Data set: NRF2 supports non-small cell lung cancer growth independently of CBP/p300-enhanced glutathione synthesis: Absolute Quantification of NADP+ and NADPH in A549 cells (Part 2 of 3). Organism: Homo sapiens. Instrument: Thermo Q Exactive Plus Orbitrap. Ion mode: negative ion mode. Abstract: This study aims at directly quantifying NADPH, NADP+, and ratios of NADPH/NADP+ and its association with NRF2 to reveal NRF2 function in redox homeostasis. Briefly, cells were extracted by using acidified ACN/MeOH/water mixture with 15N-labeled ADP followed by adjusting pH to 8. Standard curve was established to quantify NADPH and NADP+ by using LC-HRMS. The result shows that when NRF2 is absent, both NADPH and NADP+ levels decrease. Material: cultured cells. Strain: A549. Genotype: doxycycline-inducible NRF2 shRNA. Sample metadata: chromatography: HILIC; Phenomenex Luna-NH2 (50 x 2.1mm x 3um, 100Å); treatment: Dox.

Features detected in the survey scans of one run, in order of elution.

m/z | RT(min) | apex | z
140.012 | 2.32 | 2.0e5 | -
61.021 | 2.33 | 9.0e4 | -
132.982 | 2.33 | 9.3e5 | -
84.951 | 2.34 | 8.6e5 | -
172.081 | 2.34 | 2.0e5 | -
76.970 | 2.34 | 3.4e5 | -
140.012 | 2.35 | 3.2e5 | -
156.991 | 2.36 | 1.7e6 | -
94.981 | 2.36 | 1.1e6 | -
132.982 | 2.36 | 9.8e5 | -
78.959 | 2.36 | 4.6e5 | -
136.937 | 2.36 | 3.4e5 | -
216.983 | 2.38 | 7.3e4 | -
175.043 | 2.40 | 1.6e6 | -
65.015 | 2.40 | 1.1e6 | -
132.982 | 2.40 | 8.6e5 | -
172.082 | 2.41 | 1.8e5 | -
82.954 | 2.41 | 2.0e6 | -
154.028 | 2.41 | 4.1e5 | -
99.007 | 2.41 | 3.7e5 | -
76.970 | 2.41 | 3.3e5 | -
172.081 | 2.41 | 2.1e5 | -
78.966 | 2.41 | 1.0e5 | -
155.947 | 2.43 | 1.2e6 | -
132.982 | 2.43 | 8.6e5 | -
84.951 | 2.43 | 7.9e5 | -
156.991 | 2.45 | 1.6e6 | -
175.043 | 2.47 | 1.5e6 | -
172.950 | 2.47 | 6.6e4 | -
65.015 | 2.48 | 9.0e5 | -
84.951 | 2.48 | 8.4e5 | -
83.025 | 2.48 | 3.1e5 | -
94.981 | 2.49 | 1.1e6 | -
96.977 | 2.49 | 4.6e5 | -
216.986 | 2.49 | 8.3e4 | -
61.021 | 2.49 | 7.5e4 | -
112.986 | 2.49 | 2.2e5 | -
172.082 | 2.50 | 1.7e5 | -
135.972 | 2.50 | 5.4e5 | -
175.043 | 2.52 | 1.4e6 | -
155.947 | 2.52 | 1.2e6 | -
99.007 | 2.52 | 3.2e5 | -
98.972 | 2.52 | 1.4e5 | -
132.982 | 2.53 | 7.3e5 | -
96.977 | 2.53 | 4.2e5 | -
94.981 | 2.55 | 1.1e6 | -
156.991 | 2.56 | 1.3e6 | -
99.007 | 2.57 | 3.2e5 | -
65.015 | 2.58 | 6.7e5 | -
73.030 | 2.58 | 5.3e5 | -
141.012 | 2.58 | 3.9e5 | -
94.981 | 2.59 | 1.0e6 | -
132.982 | 2.59 | 7.1e5 | -
156.991 | 2.60 | 1.2e6 | -
172.081 | 2.60 | 1.5e5 | -
84.952 | 2.61 | 7.2e5 | -
132.982 | 2.61 | 6.7e5 | -
65.015 | 2.62 | 6.8e5 | -
154.941 | 2.62 | 9.9e4 | -
175.043 | 2.63 | 1.5e6 | -
156.991 | 2.63 | 1.2e6 | -
96.977 | 2.63 | 4.1e5 | -
76.970 | 2.63 | 3.3e5 | -
94.981 | 2.64 | 1.1e6 | -
83.025 | 2.65 | 2.7e5 | -
155.947 | 2.66 | 1.6e6 | -
173.958 | 2.66 | 1.1e6 | -
84.951 | 2.66 | 7.1e5 | -
132.982 | 2.66 | 6.4e5 | -
407.281 | 2.66 | 1.2e5 | -
235.953 | 2.66 | 1.0e5 | -
172.951 | 2.66 | 8.0e4 | -
172.966 | 2.66 | 7.4e4 | -
172.081 | 2.67 | 1.4e5 | -
172.081 | 2.67 | 1.5e5 | -
155.947 | 2.68 | 1.4e6 | -
94.981 | 2.68 | 1.1e6 | -
545.017 | 2.68 | 1.4e5 | -
76.970 | 2.68 | 3.5e5 | -
83.025 | 2.70 | 2.8e5 | -
156.057 | 2.70 | 1.9e6 | -
82.954 | 2.70 | 1.8e6 | -
172.952 | 2.70 | 6.7e4 | -
155.947 | 2.71 | 1.4e6 | -
156.991 | 2.71 | 1.1e6 | -
84.951 | 2.71 | 7.0e5 | -
82.954 | 2.72 | 1.9e6 | -
154.942 | 2.74 | 1.1e5 | -
175.043 | 2.74 | 1.5e6 | -
132.982 | 2.74 | 5.8e5 | -
141.026 | 2.74 | 1.3e5 | -
216.986 | 2.74 | 7.9e4 | -
155.002 | 2.75 | 2.9e5 | -
82.954 | 2.77 | 1.9e6 | -
84.951 | 2.77 | 6.5e5 | -
133.015 | 2.77 | 3.3e5 | -
568.978 | 2.78 | 7.2e4 | -
71.014 | 2.78 | 2.6e5 | -
485.313 | 2.78 | 1.2e5 | -
155.947 | 2.79 | 1.4e6 | -
133.015 | 2.79 | 3.7e5 | 1
345.016 | 2.80 | 6.7e4 | -
155.947 | 2.81 | 1.6e6 | -
132.982 | 2.81 | 5.4e5 | -
73.030 | 2.81 | 5.3e5 | -
133.015 | 2.81 | 3.6e5 | 1
233.978 | 2.81 | 2.5e5 | -
526.350 | 2.81 | 1.2e5 | 1
157.944 | 2.81 | 6.9e4 | -
172.082 | 2.82 | 1.1e5 | -
73.030 | 2.82 | 5.2e5 | -
76.970 | 2.82 | 3.3e5 | -
82.954 | 2.83 | 1.8e6 | -
84.951 | 2.83 | 6.2e5 | -
155.002 | 2.84 | 2.8e5 | -
189.052 | 2.84 | 1.5e5 | -
203.068 | 2.84 | 7.6e4 | -
410.988 | 2.84 | 6.7e4 | -
94.981 | 2.85 | 1.1e6 | -
156.991 | 2.85 | 9.8e5 | -
73.030 | 2.85 | 5.3e5 | -
141.012 | 2.85 | 3.4e5 | -
82.954 | 2.87 | 1.8e6 | -
94.981 | 2.87 | 1.0e6 | -
156.991 | 2.89 | 8.9e5 | -
141.013 | 2.89 | 3.1e5 | -
83.025 | 2.89 | 2.8e5 | -
71.014 | 2.89 | 2.3e5 | -
172.952 | 2.89 | 8.2e4 | -
141.027 | 2.89 | 6.8e4 | -
94.981 | 2.90 | 1.0e6 | -
253.021 | 2.90 | 7.7e4 | -
129.020 | 2.90 | 2.7e5 | -
172.950 | 2.90 | 9.1e4 | -
99.007 | 2.91 | 3.0e5 | -
84.952 | 2.91 | 6.0e5 | -
141.012 | 2.93 | 3.5e5 | -
142.021 | 2.94 | 1.9e6 | -
76.970 | 2.94 | 3.6e5 | -
99.007 | 2.95 | 2.3e5 | -
94.981 | 2.96 | 1.0e6 | -
84.951 | 2.96 | 5.4e5 | -
155.002 | 2.96 | 2.9e5 | -
76.970 | 2.97 | 3.3e5 | -
85.030 | 2.98 | 1.8e5 | -
133.015 | 2.98 | 3.4e5 | -
78.959 | 2.98 | 3.0e5 | -
329.031 | 2.98 | 1.1e5 | -
61.021 | 2.98 | 7.3e4 | -
172.966 | 3.00 | 7.9e4 | -
82.954 | 3.00 | 1.7e6 | -
155.947 | 3.00 | 1.6e6 | -
156.991 | 3.00 | 7.8e5 | -
172.951 | 3.00 | 7.4e4 | -
96.970 | 3.01 | 2.4e5 | -
83.025 | 3.02 | 2.6e5 | -
293.892 | 3.02 | 7.7e4 | -
292.892 | 3.03 | 4.0e5 | -
218.963 | 3.03 | 3.6e5 | -
292.946 | 3.03 | 3.3e5 | -
234.922 | 3.03 | 3.2e5 | -
257.078 | 3.03 | 7.6e4 | -
172.082 | 3.03 | 7.5e4 | -
155.947 | 3.04 | 1.7e6 | -
156.057 | 3.04 | 1.2e6 | -
233.924 | 3.04 | 4.7e5 | -
192.018 | 3.04 | 1.9e5 | -
390.000 | 3.04 | 1.5e5 | -
214.914 | 3.04 | 9.3e4 | -
310.957 | 3.04 | 9.1e4 | -
289.986 | 3.04 | 7.2e4 | -
82.954 | 3.04 | 1.6e6 | -
232.011 | 3.04 | 8.8e5 | 1
84.952 | 3.04 | 5.3e5 | -
96.970 | 3.04 | 4.9e5 | -
76.970 | 3.04 | 3.5e5 | -
130.051 | 3.04 | 3.3e5 | -
307.997 | 3.04 | 2.6e5 | -
314.014 | 3.04 | 1.3e5 | -
247.976 | 3.04 | 9.2e4 | -
136.992 | 3.04 | 8.2e4 | -
411.982 | 3.04 | 7.7e4 | -
95.981 | 3.04 | 6.7e4 | -
613.141 | 3.05 | 2.3e5 | 1
310.902 | 3.05 | 1.8e5 | -
174.962 | 3.05 | 1.7e5 | -
261.073 | 3.05 | 1.3e5 | -
243.062 | 3.05 | 1.1e5 | -
231.062 | 3.05 | 2.0e5 | -
117.020 | 3.06 | 8.7e5 | -
141.012 | 3.06 | 3.5e5 | -
201.077 | 3.06 | 7.2e4 | -
188.057 | 3.07 | 1.7e6 | 1
88.041 | 3.07 | 5.0e5 | -
71.014 | 3.07 | 4.5e5 | -
65.015 | 3.07 | 3.2e5 | -
115.004 | 3.07 | 1.1e6 | -
161.046 | 3.07 | 8.5e5 | -
129.020 | 3.07 | 7.9e5 | -
130.051 | 3.09 | 1.4e6 | 1
218.067 | 3.09 | 5.5e5 | 1
272.009 | 3.09 | 2.7e5 | 1
175.038 | 3.09 | 2.4e5 | -
256.044 | 3.09 | 2.3e5 | 1
258.135 | 3.09 | 1.6e5 | -
156.031 | 3.09 | 1.6e5 | -
278.026 | 3.09 | 1.1e5 | -
196.023 | 3.09 | 1.1e5 | -
191.056 | 3.09 | 9.9e4 | -
354.012 | 3.09 | 9.0e4 | -
67.344 | 3.09 | 7.9e4 | -
425.984 | 3.09 | 6.7e4 | -
117.020 | 3.09 | 1.6e6 | -
82.954 | 3.09 | 1.4e6 | -
628.057 | 3.09 | 6.9e5 | 1
114.020 | 3.09 | 2.7e5 | -
187.062 | 3.09 | 1.1e5 | -
134.018 | 3.10 | 1.1e6 | -
96.960 | 3.10 | 4.4e5 | -
351.518 | 3.10 | 1.4e5 | 2
227.093 | 3.10 | 1.2e5 | -
300.049 | 3.10 | 4.8e5 | 1
135.019 | 3.10 | 3.4e5 | -
302.534 | 3.10 | 2.3e5 | -
189.077 | 3.10 | 9.8e4 | -
255.124 | 3.10 | 8.6e4 | -
205.072 | 3.10 | 6.8e4 | -
73.030 | 3.11 | 8.6e5 | -
241.108 | 3.11 | 4.6e5 | -
269.140 | 3.11 | 4.3e5 | 1
175.061 | 3.11 | 3.5e5 | 1
167.002 | 3.11 | 2.5e5 | -
100.041 | 3.11 | 1.4e5 | -
173.046 | 3.11 | 1.3e5 | -
67.345 | 3.11 | 1.3e5 | -
171.042 | 3.11 | 1.1e5 | -
704.044 | 3.11 | 8.4e4 | -
155.947 | 3.11 | 1.3e6 | -
131.035 | 3.11 | 8.8e5 | 1
89.025 | 3.11 | 8.1e5 | -
283.155 | 3.11 | 2.6e5 | -
177.041 | 3.11 | 1.5e5 | -
311.187 | 3.11 | 1.1e5 | -
297.171 | 3.11 | 9.8e4 | -
163.025 | 3.11 | 6.8e4 | -
145.051 | 3.12 | 1.1e6 | 1
85.030 | 3.12 | 6.6e5 | -
159.067 | 3.12 | 2.8e5 | -
232.065 | 3.12 | 8.2e4 | -
76.970 | 3.12 | 3.1e5 | -
73.030 | 3.13 | 1.3e6 | 1
65.015 | 3.13 | 3.2e5 | -
173.082 | 3.13 | 2.8e5 | -
236.988 | 3.13 | 1.8e5 | -
154.997 | 3.13 | 9.8e4 | -
306.980 | 3.13 | 8.5e4 | -
587.031 | 3.14 | 6.0e5 | 1
230.983 | 3.14 | 2.0e5 | -
215.018 | 3.14 | 1.9e5 | -
384.957 | 3.14 | 1.7e5 | 1
99.009 | 3.14 | 1.6e5 | -
312.986 | 3.14 | 9.8e4 | -
236.999 | 3.14 | 7.6e4 | -
89.025 | 3.14 | 1.6e6 | 1
72.993 | 3.14 | 7.0e5 | -
145.015 | 3.14 | 4.7e5 | -
118.023 | 3.14 | 1.8e5 | -
72.018 | 3.15 | 1.0e5 | -
142.021 | 3.15 | 1.9e6 | -
133.021 | 3.15 | 6.2e5 | -
187.098 | 3.15 | 5.0e5 | 1
133.022 | 3.15 | 1.9e5 | -
663.017 | 3.15 | 1.3e5 | 1
241.012 | 3.15 | 1.1e5 | -
175.037 | 3.15 | 1.1e5 | -
62.786 | 3.15 | 9.9e4 | -
275.089 | 3.15 | 9.3e4 | -
171.030 | 3.15 | 8.3e4 | -
669.034 | 3.15 | 7.9e4 | -
101.025 | 3.16 | 6.5e5 | -
78.959 | 3.16 | 2.2e5 | -
338.067 | 3.16 | 1.1e5 | -
223.095 | 3.17 | 3.9e5 | 1
157.124 | 3.17 | 1.7e5 | -
299.082 | 3.17 | 7.9e4 | -
172.081 | 3.17 | 6.6e4 | -
139.113 | 3.17 | 1.3e6 | 1
141.012 | 3.17 | 3.2e5 | -
143.035 | 3.17 | 1.7e5 | -
273.038 | 3.17 | 7.5e4 | -
112.041 | 3.18 | 1.1e6 | 1
259.023 | 3.18 | 9.4e5 | 1
190.018 | 3.18 | 5.1e5 | 1
78.959 | 3.18 | 3.3e5 | -
68.051 | 3.18 | 2.2e5 | -
157.051 | 3.18 | 1.5e5 | -
169.051 | 3.18 | 6.8e4 | -
155.947 | 3.18 | 1.3e6 | -
171.007 | 3.18 | 2.7e5 | -
341.026 | 3.18 | 1.2e5 | -
157.014 | 3.18 | 8.3e4 | -
99.046 | 3.19 | 2.1e5 | -
85.030 | 3.19 | 1.0e6 | -
87.045 | 3.19 | 7.2e5 | 1
132.982 | 3.19 | 3.9e5 | -
103.004 | 3.19 | 1.7e5 | -
215.129 | 3.19 | 1.0e5 | -
101.025 | 3.20 | 1.9e6 | 1
307.113 | 3.20 | 6.6e5 | 1
76.970 | 3.20 | 3.2e5 | -
229.135 | 3.20 | 2.3e5 | 1
351.102 | 3.20 | 1.1e5 | -
227.129 | 3.20 | 7.7e4 | -
274.130 | 3.20 | 2.0e5 | 1
229.145 | 3.20 | 1.8e5 | -
172.026 | 3.20 | 1.7e5 | -
115.040 | 3.20 | 1.5e5 | -
212.130 | 3.21 | 1.0e5 | -
82.954 | 3.22 | 1.8e6 | -
175.043 | 3.22 | 1.2e6 | -
172.951 | 3.22 | 8.0e4 | -
98.956 | 3.23 | 2.1e5 | -
276.932 | 3.23 | 1.7e5 | -
254.950 | 3.23 | 1.4e5 | -
309.171 | 3.23 | 8.5e4 | -
253.021 | 3.23 | 7.4e4 | -
194.928 | 3.24 | 1.6e5 | -
178.963 | 3.24 | 1.4e5 | -
118.942 | 3.24 | 1.2e5 | -
79.958 | 3.24 | 1.2e5 | -
200.946 | 3.24 | 1.1e5 | -
152.918 | 3.24 | 8.3e4 | -
132.982 | 3.24 | 4.0e5 | -
336.899 | 3.24 | 9.4e4 | -
155.947 | 3.25 | 1.7e6 | -
84.952 | 3.25 | 8.7e5 | -
305.069 | 3.25 | 8.2e5 | 2
611.146 | 3.25 | 6.7e5 | 1
121.030 | 3.25 | 2.5e5 | -
633.128 | 3.25 | 1.5e5 | -
294.889 | 3.25 | 7.3e4 | -
76.970 | 3.26 | 3.6e5 | -
272.089 | 3.26 | 1.2e5 | -
176.047 | 3.26 | 9.3e4 | -
304.061 | 3.26 | 6.6e4 | -
218.963 | 3.27 | 3.5e5 | -
171.067 | 3.27 | 1.8e5 | 1
258.922 | 3.27 | 7.9e4 | -
293.945 | 3.27 | 7.1e4 | -
156.944 | 3.28 | 1.2e6 | -
156.991 | 3.28 | 6.1e5 | -
155.947 | 3.28 | 1.6e6 | -
94.981 | 3.28 | 1.1e6 | -
233.924 | 3.28 | 5.1e5 | 1
292.892 | 3.28 | 4.9e5 | -
234.922 | 3.28 | 3.4e5 | -
83.025 | 3.29 | 2.4e5 | -
323.029 | 3.29 | 9.6e4 | -
78.959 | 3.29 | 3.8e5 | -
121.030 | 3.29 | 3.6e5 | -
84.952 | 3.30 | 4.5e5 | -
214.969 | 3.30 | 8.3e4 | -
61.989 | 3.31 | 1.8e6 | -
173.958 | 3.31 | 1.2e6 | -
174.955 | 3.31 | 8.2e5 | -
156.991 | 3.31 | 6.6e5 | -
292.946 | 3.31 | 3.8e5 | -
233.978 | 3.31 | 2.6e5 | 1
387.027 | 3.31 | 8.6e4 | -
60.017 | 3.32 | 2.0e6 | -
78.959 | 3.32 | 1.6e6 | -
76.970 | 3.32 | 3.3e5 | -
310.902 | 3.32 | 2.8e5 | -
310.957 | 3.32 | 1.2e5 | -
293.892 | 3.32 | 1.0e5 | -
175.043 | 3.33 | 1.1e6 | -
370.869 | 3.33 | 1.1e5 | -
82.954 | 3.33 | 1.4e6 | -
155.947 | 3.34 | 1.6e6 | 1
84.952 | 3.34 | 5.4e5 | -
234.976 | 3.34 | 2.2e5 | -
172.952 | 3.34 | 9.3e4 | -
61.021 | 3.35 | 7.6e4 | -
216.989 | 3.35 | 7.2e4 | -
61.989 | 3.36 | 1.8e6 | -
133.015 | 3.36 | 6.3e5 | -
155.002 | 3.36 | 3.1e5 | -
116.929 | 3.36 | 2.3e5 | -
440.947 | 3.36 | 1.0e5 | -
364.961 | 3.36 | 8.2e4 | -
522.951 | 3.36 | 6.7e4 | -
282.958 | 3.37 | 1.6e5 | -
240.871 | 3.37 | 9.0e4 | -
434.930 | 3.37 | 8.1e4 | -
238.871 | 3.37 | 7.3e4 | -
286.913 | 3.37 | 1.4e5 | -
99.926 | 3.37 | 7.2e4 | -
208.935 | 3.38 | 5.9e5 | -
210.932 | 3.38 | 2.6e5 | -
207.030 | 3.38 | 1.9e5 | -
